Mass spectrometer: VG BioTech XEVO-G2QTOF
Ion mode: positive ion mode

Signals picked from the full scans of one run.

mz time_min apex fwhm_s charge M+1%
186.956 0.16 8.4e2 2 1 9
182.985 0.17 5.9e2 8 - -
159.967 0.17 4.5e2 1 - -
113.966 0.24 4.6e2 1 - -
163.940 0.29 5.5e2 1 - -
186.956 0.32 1.0e3 14 - -
118.942 0.37 4.5e2 5 - -
143.957 0.39 4.6e2 1 - -
186.953 0.44 8.3e2 1 - -
118.942 0.51 4.6e2 1 - -
135.945 0.52 8.7e2 12 - -
163.940 0.56 5.5e2 3 - -
128.950 0.61 7.7e2 10 - -
186.956 0.61 1.0e3 18 - -
113.963 0.62 5.9e2 3 - -
152.039 0.70 4.8e2 1 - -
524.907 0.72 5.5e2 1 - -
411.925 0.72 7.4e2 1 - -
314.951 0.72 6.2e2 1 - -
413.867 0.72 6.0e2 1 - -
244.000 0.73 5.7e2 1 - -
313.920 0.73 5.4e2 2 - -
524.897 0.73 6.6e2 2 - -
452.898 0.73 4.9e2 1 - -
228.967 0.73 6.7e2 3 - -
286.958 0.73 1.1e3 4 - -
540.878 0.73 8.0e2 1 - -
411.917 0.73 7.3e2 1 - -
498.903 0.73 5.8e2 1 1 52
243.004 0.73 5.5e2 1 - -
542.875 0.73 4.8e2 1 - -
113.009 0.73 4.6e2 3 - -
314.954 0.73 7.9e2 3 - -
496.908 0.73 5.4e2 1 - -
328.896 0.73 5.4e2 1 1 20
611.890 0.73 5.0e2 1 - -
116.985 0.74 1.0e3 4 - -
185.961 0.74 7.0e2 2 - -
584.894 0.74 6.5e2 1 - -
288.957 0.74 6.1e2 2 - -
450.904 0.74 5.6e2 3 - -
297.944 0.74 4.8e2 1 - -
610.886 0.74 5.8e2 1 - -
355.936 0.74 4.8e2 1 - -
654.864 0.74 8.7e2 1 - -
524.905 0.74 8.3e2 3 - -
330.927 0.74 6.9e2 1 - -
413.871 0.74 5.8e2 1 - -
541.887 0.74 4.5e2 1 - -
584.882 0.74 6.3e2 1 - -
158.012 0.74 4.5e2 4 - -
410.924 0.74 1.5e3 4 - -
134.996 0.74 1.4e3 4 - -
220.981 0.74 9.6e2 4 - -
411.928 0.74 8.0e2 2 - -
655.871 0.74 7.8e2 1 - -
612.898 0.74 7.0e2 2 1 34
287.958 0.74 4.5e2 1 - -
73.532 0.75 1.3e3 3 - -
399.908 0.75 9.7e2 3 - -
219.984 0.75 8.7e2 3 - -
525.909 0.75 6.5e2 1 - -
582.892 0.75 5.9e2 2 - -
584.906 0.75 5.1e2 1 - -
626.878 0.75 4.9e2 1 - -
400.904 0.75 1.1e3 4 - -
526.898 0.75 7.7e2 2 - -
265.018 0.75 7.6e2 1 - -
66.018 0.75 7.4e2 2 - -
240.951 0.75 5.2e2 2 - -
356.932 0.75 5.1e2 3 - -
102.971 0.75 4.6e2 1 - -
656.861 0.75 1.3e3 3 - -
385.927 0.75 1.3e3 4 - -
284.926 0.75 1.1e3 4 - -
442.878 0.75 9.1e2 3 - -
556.857 0.75 5.2e2 2 - -
82.537 0.75 1.1e3 3 - -
414.876 0.75 6.7e2 1 - -
496.910 0.75 6.6e2 2 1 48
541.881 0.75 6.4e2 2 - -
243.999 0.75 5.9e2 2 - -
583.902 0.75 5.6e2 2 - -
644.880 0.75 5.0e2 2 - -
451.904 0.75 4.9e2 2 - -
413.924 0.75 4.8e2 2 - -
584.894 0.75 6.7e2 2 - -
107.001 0.75 6.6e2 3 - -
157.015 0.75 6.4e2 4 - -
330.934 0.75 5.8e2 1 - -
525.898 0.75 5.5e2 1 - -
514.886 0.75 5.1e2 2 - -
527.906 0.75 4.6e2 2 - -
115.988 0.76 1.1e3 3 - -
82.014 0.76 8.9e2 3 - -
428.900 0.76 8.8e2 3 - -
427.901 0.76 8.5e2 3 - -
512.886 0.76 6.8e2 3 - -
413.867 0.76 4.5e2 1 - -
133.999 0.76 1.2e3 4 - -
412.922 0.76 1.0e3 3 - -
106.004 0.76 6.0e2 3 - -
654.862 0.76 1.3e3 2 1 66
130.965 0.76 1.2e3 3 - -
296.943 0.76 9.2e2 4 - -
386.925 0.76 8.2e2 3 - -
540.872 0.76 8.0e2 1 - -
525.908 0.76 6.6e2 1 - -
94.045 0.76 9.6e2 5 - -
314.919 0.76 8.5e2 4 - -
583.894 0.76 5.5e2 1 - -
582.901 0.76 4.6e2 2 - -
68.982 0.76 1.1e3 4 - -
313.922 0.76 7.6e2 3 - -
227.981 0.76 4.7e2 2 - -
401.905 0.76 4.5e2 2 - -
426.901 0.76 1.4e3 4 - -
199.941 0.76 1.2e3 4 - -
526.906 0.76 6.4e2 1 - -
413.875 0.76 5.7e2 1 - -
240.971 0.76 5.0e2 2 - -
158.015 0.76 4.8e2 1 - -
243.996 0.76 4.6e2 1 - -
611.880 0.76 4.5e2 2 - -
610.887 0.77 4.6e2 1 - -
328.897 0.77 8.5e2 2 - -
214.918 0.77 1.4e3 2 - -
540.884 0.77 9.0e2 3 - -
412.918 0.77 8.2e2 1 - -
442.883 0.77 7.9e2 1 - -
265.013 0.77 6.6e2 2 - -
218.949 0.78 7.1e2 2 - -
386.924 0.78 5.6e2 1 - -
556.863 0.78 7.6e2 2 - -
185.964 0.78 4.6e2 1 - -
265.017 0.78 6.4e2 1 - -
131.128 0.79 5.3e2 1 - -
450.826 0.79 7.4e2 1 - -
436.844 0.79 6.5e2 1 - -
238.902 0.79 1.1e3 1 - -
366.864 0.79 6.6e2 0 - -
604.765 0.79 4.6e2 1 - -
434.840 0.79 6.2e2 1 - -
534.787 0.80 7.1e2 1 - -
338.836 0.80 7.0e2 1 - -
656.712 0.80 1.1e3 1 1 25
406.832 0.80 9.1e2 1 - -
574.753 0.80 6.9e2 1 - -
504.770 0.80 6.5e2 1 - -
324.857 0.80 5.5e2 1 - -
572.753 0.80 1.1e3 1 - -
742.679 0.80 5.8e2 1 - -
824.633 0.80 5.4e2 1 - -
908.601 0.80 5.3e2 1 - -
420.806 0.80 4.6e2 1 - -
740.675 0.80 8.4e2 1 - -
338.845 0.80 6.8e2 1 - -
794.611 0.81 8.5e2 1 - -
710.647 0.81 7.1e2 1 - -
826.641 0.81 5.1e2 1 - -
545.732 0.81 4.8e2 2 - -
189.159 0.81 7.3e2 2 - -
1216.418 0.81 5.1e2 0 - -
994.558 0.81 4.6e2 1 1 70
964.552 0.81 1.1e3 2 - -
1048.504 0.81 1.0e3 1 - -
462.768 0.81 9.3e2 2 - -
1130.453 0.81 7.5e2 1 - -
1049.493 0.81 5.1e2 1 - -
962.537 0.81 1.5e3 1 - -
964.532 0.81 1.4e3 1 1 36
796.615 0.81 1.2e3 2 - -
880.578 0.81 1.2e3 1 1 29
1046.490 0.81 6.3e2 2 - -
794.619 0.82 1.3e3 1 - -
878.569 0.82 1.2e3 1 - -
962.558 0.82 8.0e2 1 1 78
1006.511 0.82 7.1e2 1 - -
1468.306 0.82 7.0e2 1 - -
1050.492 0.82 6.3e2 1 - -
1174.444 0.82 4.9e2 1 1 93
1048.492 0.82 1.1e3 1 - -
1300.383 0.82 1.0e3 1 1 52
1046.508 0.82 8.3e2 1 - -
1089.481 0.82 7.3e2 1 1 49
376.807 0.82 7.1e2 2 - -
1047.495 0.82 7.1e2 1 - -
1216.404 0.82 6.7e2 1 1 71
921.550 0.82 5.1e2 1 1 86
1004.515 0.82 4.5e2 1 - -
210.883 0.82 6.5e2 1 - -
1214.437 0.82 6.2e2 1 1 77
878.584 0.82 1.4e3 1 - -
628.692 0.82 1.4e3 1 - -
966.525 0.82 7.6e2 1 - -
1131.464 0.82 5.4e2 1 - -
1008.505 0.82 5.1e2 1 1 59
1007.519 0.82 5.0e2 1 - -
1134.445 0.82 7.9e2 1 1 37
970.495 0.82 7.3e2 0 - -
1130.480 0.82 5.8e2 1 - -
1049.478 0.82 5.5e2 2 1 82
968.537 0.82 4.5e2 1 - -
466.727 0.83 6.5e2 1 - -
1054.457 0.83 6.3e2 1 - -
1261.388 0.83 5.0e2 1 - -
923.542 0.83 4.5e2 1 - -
716.607 0.83 1.3e3 1 - -
802.577 0.83 9.3e2 1 - -
886.533 0.83 9.1e2 1 - -
800.572 0.83 8.8e2 1 - -
1138.417 0.83 7.3e2 1 - -
1304.375 0.83 5.2e2 1 - -
210.878 0.83 4.7e2 1 - -
1222.415 0.83 4.7e2 1 - -
382.764 0.83 1.5e3 1 - -
716.617 0.83 1.3e3 1 - -
884.544 0.83 9.8e2 1 - -
968.501 0.83 8.0e2 1 - -
718.597 0.83 6.0e2 1 - -
1052.462 0.83 5.4e2 1 - -
882.565 0.83 5.3e2 1 - -
628.788 0.83 5.3e2 1 - -
544.820 0.83 4.8e2 1 - -
123.929 0.83 4.7e2 1 - -
634.649 0.83 1.1e3 1 - -
298.802 0.83 8.8e2 1 - -
1054.445 0.83 4.7e2 1 - -
1220.379 0.83 4.6e2 1 - -
548.689 0.83 1.2e3 1 - -
628.773 0.83 6.8e2 0 - -
249.040 0.84 9.4e2 3 - -
466.723 0.84 8.9e2 1 - -
550.690 0.84 6.3e2 1 - -
601.769 0.84 5.9e2 1 - -
534.699 0.84 4.9e2 1 - -
376.895 0.84 1.4e3 1 - -
460.859 0.84 7.8e2 1 - -
638.609 0.84 5.4e2 1 - -
236.080 0.84 5.1e2 1 - -
558.836 0.84 4.9e2 1 - -
349.885 0.84 1.1e3 1 - -
280.818 0.84 1.0e3 1 - -
532.703 0.84 7.5e2 1 - -
294.932 0.84 6.9e2 1 - -
331.872 0.84 4.5e2 1 - -
282.817 0.84 6.9e2 1 - -
209.972 0.84 6.2e2 1 - -
247.912 0.84 8.4e2 1 - -
265.921 0.84 7.6e2 1 - -
112.896 0.84 9.3e2 1 - -
198.053 0.85 1.4e3 1 - -
378.980 0.85 7.8e2 1 - -
396.865 0.85 7.0e2 1 - -
365.988 0.85 6.1e2 1 - -
351.972 0.85 5.2e2 1 - -
382.084 0.85 5.6e2 1 - -
140.071 0.85 1.2e3 2 - -
382.853 0.85 8.2e2 1 - -
407.011 0.85 6.0e2 1 - -
114.894 0.85 5.5e2 2 - -
209.956 0.85 5.4e2 1 - -
286.776 0.85 4.6e2 1 - -
383.838 0.85 6.6e2 1 - -
243.183 0.85 6.3e2 1 - -
158.080 0.85 1.4e3 2 - -
175.119 0.85 8.3e2 1 - -
143.088 0.85 7.7e2 1 - -
386.721 0.85 7.1e2 1 - -
168.005 0.85 5.8e2 1 - -
125.059 0.86 9.8e2 1 - -
106.049 0.86 7.8e2 1 - -
101.070 0.86 5.7e2 2 - -
348.767 0.86 1.3e3 1 - -
87.055 0.86 5.0e2 1 - -
304.150 0.86 1.3e3 2 - -
116.033 0.86 8.8e2 1 - -
484.691 0.86 7.9e2 1 - -
350.766 0.86 6.5e2 1 - -
310.809 0.86 1.3e3 1 - -
298.992 0.86 6.5e2 2 - -
224.984 0.86 4.8e2 1 - -
279.049 0.86 6.6e2 2 - -
309.058 0.86 5.7e2 1 - -
81.034 0.87 6.0e2 2 - -
181.071 0.87 9.2e2 2 - -
162.112 0.87 8.3e2 3 - -
223.971 0.87 4.8e2 2 - -
102.055 0.87 1.5e3 3 - -
357.020 0.87 7.0e2 1 1 16
120.065 0.88 8.0e2 3 - -
163.061 0.88 5.0e2 3 - -
394.982 0.88 1.1e3 3 - -
109.028 0.88 1.1e3 2 - -
134.081 0.88 8.0e2 2 1 11
357.025 0.88 1.6e3 3 1 20
249.037 0.88 1.1e3 1 - -
115.086 0.88 8.5e2 2 - -
149.044 0.89 4.8e2 1 - -
298.993 0.90 5.5e2 1 - -
247.058 0.90 7.8e2 2 - -
174.893 0.90 5.4e2 1 - -
161.094 0.91 5.5e2 1 - -
146.117 0.91 9.5e2 2 - -
174.886 0.91 1.1e3 1 - -
513.126 0.91 5.4e2 1 - -
383.092 0.91 4.7e2 1 - -
455.116 0.91 1.3e3 2 - -
302.026 0.92 1.3e3 1 1 9
293.063 0.92 7.7e2 1 - -
517.009 0.92 7.1e2 1 - -
307.043 0.92 6.2e2 1 - -
134.081 0.92 4.7e2 2 - -
98.984 0.92 1.3e3 6 - -
490.170 0.92 6.4e2 0 - -
517.001 0.92 7.5e2 1 - -
247.062 0.93 1.3e3 2 1 18
117.074 0.93 5.1e2 2 - -
231.026 0.93 7.6e2 2 - -
166.086 0.93 6.4e2 4 - -
502.211 0.93 4.8e2 1 - -
458.183 0.93 4.8e2 1 - -
141.018 0.93 4.7e2 3 - -
335.072 0.93 4.5e2 0 - -
134.044 0.93 9.0e2 3 - -
83.049 0.93 7.1e2 2 - -
490.181 0.93 1.4e3 3 1 22
143.081 0.93 1.1e3 2 - -
161.092 0.93 6.9e2 2 - -
275.993 0.93 6.6e2 2 - -
448.168 0.93 4.8e2 2 - -
157.016 0.94 7.8e2 1 - -
205.116 0.94 5.5e2 1 - -
171.111 0.94 4.6e2 1 - -
176.092 0.94 1.2e3 5 - -
186.076 0.94 6.8e2 2 - -
146.116 0.94 6.6e2 1 - -
351.079 0.94 5.2e2 1 - -
95.049 0.94 1.3e3 3 - -
153.075 0.94 7.7e2 3 - -
276.119 0.94 6.7e2 3 - -
441.094 0.94 6.0e2 2 - -
161.096 0.94 5.9e2 1 - -
171.113 0.94 5.8e2 2 - -
545.137 0.94 5.6e2 1 - -
176.109 0.94 5.6e2 2 - -
576.099 0.94 6.7e2 2 - -
163.060 0.94 1.5e3 3 - -
99.044 0.94 9.4e2 3 - -
157.013 0.94 8.8e2 5 - -
476.165 0.94 8.1e2 2 - -
686.253 0.94 7.8e2 1 - -
128.107 0.94 6.7e2 3 - -
271.081 0.94 6.1e2 3 - -
146.092 0.94 5.9e2 2 - -
129.018 0.94 5.2e2 1 - -
109.028 0.95 1.2e3 3 - -
441.101 0.95 7.3e2 4 - -
182.081 0.95 5.6e2 4 - -
384.082 0.95 5.4e2 3 - -
199.065 0.95 5.3e2 1 - -
361.138 0.95 4.7e2 1 - -
133.141 0.95 1.2e3 3 - -
177.039 0.95 4.7e2 1 - -
279.048 0.95 1.4e3 4 - -
115.039 0.95 1.3e3 4 - -
289.091 0.95 1.0e3 3 - -
206.101 0.95 7.5e2 1 - -
121.028 0.95 6.6e2 3 - -
160.133 0.95 6.4e2 1 - -
148.095 0.95 6.4e2 1 - -
174.113 0.95 6.4e2 3 - -
204.123 0.95 6.1e2 1 - -
101.060 0.95 6.0e2 3 - -
144.102 0.95 1.2e3 4 - -
225.016 0.95 7.9e2 3 - -
294.190 0.95 7.3e2 3 - -
259.083 0.95 5.6e2 2 - -
219.097 0.95 5.3e2 1 - -
523.193 0.95 5.3e2 1 - -
264.073 0.95 4.9e2 1 - -
189.039 0.95 1.3e3 12 - -
544.135 0.95 1.1e3 2 - -
558.084 0.95 5.0e2 1 - -
117.055 0.95 4.8e2 3 - -
343.124 0.95 1.5e3 3 - -
351.069 0.95 7.2e2 3 - -
112.076 0.95 7.2e2 2 - -
128.044 0.95 7.1e2 1 - -
285.119 0.95 6.2e2 2 - -
175.061 0.95 6.2e2 2 - -
199.061 0.95 5.4e2 1 - -
136.075 0.96 1.1e3 2 - -
344.132 0.96 1.0e3 1 - -
686.248 0.96 8.3e2 1 1 23
181.053 0.96 8.3e2 1 - -
158.117 0.96 5.1e2 3 - -
544.147 0.96 7.3e2 0 - -
256.082 0.96 7.6e2 3 - -
525.176 0.96 5.6e2 1 - -
